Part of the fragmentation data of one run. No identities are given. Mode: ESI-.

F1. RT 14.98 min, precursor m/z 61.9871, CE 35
61.987	9999
61.995	3191

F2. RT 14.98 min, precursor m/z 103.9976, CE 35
60.008	9999
77.098	774
100.978	635
103.997	840

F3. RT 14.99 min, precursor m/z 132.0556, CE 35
50.002	381
64.018	680
65.013	1944
67.029	6972
77.013	441
81.045	1915
91.029	9999
93.000	416
105.045	3444
106.040	464
132.056	9623

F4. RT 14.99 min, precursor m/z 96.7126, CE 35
79.956	9999

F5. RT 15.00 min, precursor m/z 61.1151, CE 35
60.992	9999

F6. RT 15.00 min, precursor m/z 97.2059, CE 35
79.956	9999

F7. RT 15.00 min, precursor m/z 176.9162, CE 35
96.959	9999
176.916	389

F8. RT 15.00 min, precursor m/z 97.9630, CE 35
80.956	2350
81.952	967
97.963	9999

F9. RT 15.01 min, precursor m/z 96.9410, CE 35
79.956	9999

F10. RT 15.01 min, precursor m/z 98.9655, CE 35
81.952	9999

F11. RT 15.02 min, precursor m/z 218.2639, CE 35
96.959	9999
97.958	1670
98.955	7533
98.963	1251
136.939	615
137.940	1295
138.936	1410

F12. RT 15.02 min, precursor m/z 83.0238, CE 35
65.013	152
83.024	9999

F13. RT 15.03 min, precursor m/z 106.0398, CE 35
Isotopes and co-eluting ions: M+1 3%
64.018	956
65.013	1566
79.029	91
93.881	51
106.040	9999

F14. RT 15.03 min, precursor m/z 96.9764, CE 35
79.956	9999

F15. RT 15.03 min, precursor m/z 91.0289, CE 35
50.002	2471
50.934	186
55.943	200
59.966	461
64.018	286
69.049	186
74.990	4039
76.971	177
91.029	9999

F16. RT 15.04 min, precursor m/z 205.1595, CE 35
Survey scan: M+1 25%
189.128	96
205.159	9999

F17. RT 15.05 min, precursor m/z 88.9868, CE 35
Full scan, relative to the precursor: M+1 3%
60.992	9999
88.987	5698

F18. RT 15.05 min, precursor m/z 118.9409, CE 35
95.951	3022
118.941	9999

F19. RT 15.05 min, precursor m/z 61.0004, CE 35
60.992	9999

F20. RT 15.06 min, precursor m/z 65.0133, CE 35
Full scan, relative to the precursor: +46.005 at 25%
64.005	256
64.969	81
65.013	9999

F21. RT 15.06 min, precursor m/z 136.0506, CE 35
64.018	2104
65.013	3222
67.029	1963
68.013	2607
95.024	2634
96.032	3625
106.040	4104
109.040	2959
113.030	1791
118.040	4016
136.051	9999

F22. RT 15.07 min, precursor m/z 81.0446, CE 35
52.967	92
57.013	78
64.018	467
65.013	1996
67.057	90
73.015	75
78.958	155
81.045	9999

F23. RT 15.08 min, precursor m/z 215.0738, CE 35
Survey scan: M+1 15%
65.957	1164
66.965	2074
92.049	284
93.053	392
94.037	63
96.959	66
136.023	91
138.039	290
139.042	188
142.996	311
144.000	519
144.008	514
147.100	796
149.116	1246
158.007	170
159.011	252
171.019	94
172.003	77
215.074	9999

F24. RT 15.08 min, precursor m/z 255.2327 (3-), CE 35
78.958	56
96.959	108
156.926	112
174.937	376
236.884	276
255.233	9999
272.868	138

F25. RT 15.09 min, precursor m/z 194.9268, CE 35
96.959	9999

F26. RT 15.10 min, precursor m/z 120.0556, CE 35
58.071	109
65.013	330
79.029	228
94.992	355
97.947	161
120.056	9999

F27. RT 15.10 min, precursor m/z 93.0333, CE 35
65.013	687
65.038	191
65.997	327
66.017	100
66.034	75
66.972	79
72.882	86
72.946	73
73.010	520
74.990	178
90.970	103
93.033	9999

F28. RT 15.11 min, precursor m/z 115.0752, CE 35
59.013	762
59.937	416
71.013	1244
71.049	1268
73.039	1783
89.013	579
115.075	9999

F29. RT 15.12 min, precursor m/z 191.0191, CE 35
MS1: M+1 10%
57.033	342
85.028	2556
87.008	4333
111.008	9999
129.018	611
164.939	630
191.019	1429

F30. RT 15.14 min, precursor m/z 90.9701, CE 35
50.002	760
59.966	141
64.006	79
64.018	113
74.990	1407
90.970	9999

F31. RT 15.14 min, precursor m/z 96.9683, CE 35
79.956	9999

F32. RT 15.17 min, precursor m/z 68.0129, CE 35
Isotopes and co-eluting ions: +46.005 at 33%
50.002	3391
65.997	310
68.013	9999

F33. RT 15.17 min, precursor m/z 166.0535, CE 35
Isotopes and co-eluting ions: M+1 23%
78.958	366
79.956	4836
80.964	378
81.045	294
82.040	309
94.980	253
97.040	284
122.032	337
124.051	412
124.087	149
166.054	9999

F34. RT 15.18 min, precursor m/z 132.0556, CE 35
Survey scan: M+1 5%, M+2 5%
50.002	353
64.018	677
65.013	1349
67.029	6044
81.045	2230
90.034	313
91.029	9999
93.000	459
105.045	2539
132.056	8588

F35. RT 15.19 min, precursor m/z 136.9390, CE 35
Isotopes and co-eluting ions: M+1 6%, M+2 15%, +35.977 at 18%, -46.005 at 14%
65.997	87
67.029	71
68.013	62
76.076	61
93.033	99
136.939	9999

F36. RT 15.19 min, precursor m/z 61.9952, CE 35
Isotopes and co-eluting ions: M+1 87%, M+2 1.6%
61.987	9999
61.995	2768

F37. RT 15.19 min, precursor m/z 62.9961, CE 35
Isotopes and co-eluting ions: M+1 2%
60.992	57
62.996	9999

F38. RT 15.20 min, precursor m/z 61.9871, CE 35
61.987	9999
61.995	2807

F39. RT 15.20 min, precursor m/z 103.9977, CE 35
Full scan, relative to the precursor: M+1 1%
60.008	9999
70.009	535
70.031	561
73.907	430
79.873	571

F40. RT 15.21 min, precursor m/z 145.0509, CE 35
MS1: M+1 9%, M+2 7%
65.013	656
66.892	344
76.005	421
77.013	1099
90.970	886
100.925	512
101.060	420
118.040	9999
125.100	400
145.051	4516

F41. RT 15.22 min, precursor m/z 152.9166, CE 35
78.958	68
152.917	9999

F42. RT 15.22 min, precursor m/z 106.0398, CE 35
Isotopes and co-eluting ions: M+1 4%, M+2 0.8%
64.018	1043
65.013	1595
79.029	101
106.040	9999

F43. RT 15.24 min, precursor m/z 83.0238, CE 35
65.013	162
65.997	70
83.024	9999

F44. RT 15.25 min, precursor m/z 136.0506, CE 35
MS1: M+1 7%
54.962	1610
61.987	4140
65.013	3029
67.029	3095
68.013	1568
69.882	2175
69.904	1676
72.954	1706
81.045	2959
94.039	1455
96.032	4843
106.040	3867
109.040	3269
118.040	4084
118.870	1789
126.047	1687
136.051	9999

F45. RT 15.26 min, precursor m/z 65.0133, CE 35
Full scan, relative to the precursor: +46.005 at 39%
64.005	208
64.969	89
65.013	9999

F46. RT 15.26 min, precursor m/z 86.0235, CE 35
53.726	757
59.786	751
62.279	668
73.062	1000
81.324	767
83.994	771
86.024	9999

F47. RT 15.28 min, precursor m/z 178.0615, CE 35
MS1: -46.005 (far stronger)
66.909	785
66.964	592
72.884	572
72.974	581
82.040	637
109.040	807
136.051	887
137.035	627
137.940	9999
138.936	4333
178.062	1199

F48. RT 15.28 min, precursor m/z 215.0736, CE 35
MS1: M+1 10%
65.957	997
66.965	2146
74.993	84
92.049	270
93.053	364
96.959	103
106.040	67
138.038	264
139.042	216
142.996	423
144.000	541
144.008	576
147.100	743
148.961	1074
149.116	1280
158.007	164
159.011	275
171.019	88
172.004	65
174.940	252
188.954	88
192.951	210
215.074	9999

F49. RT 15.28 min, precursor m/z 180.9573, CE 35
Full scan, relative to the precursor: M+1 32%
74.993	9999
96.959	925
140.965	4741
152.916	471
154.040	307
158.975	1387
180.957	361

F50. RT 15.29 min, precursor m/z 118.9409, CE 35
95.951	2927
118.941	9999

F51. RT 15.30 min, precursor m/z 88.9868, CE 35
57.078	353
59.013	669
60.992	9999
88.987	6464

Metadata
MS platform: Q Exactive
Preparation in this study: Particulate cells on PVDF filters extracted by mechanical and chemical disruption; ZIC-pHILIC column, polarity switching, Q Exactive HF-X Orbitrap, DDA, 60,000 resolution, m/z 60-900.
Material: marine particulate matter on filter
Time: 24 hours
Setting: Puget Sound seawater, 8 m depth, summer
Treatment: 13C7,15N-labelled homarine
Latitude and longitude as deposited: 48.15 N, 123.01 W
Dose: 90 nM
Method: HILIC negative mode DDA
Dataset: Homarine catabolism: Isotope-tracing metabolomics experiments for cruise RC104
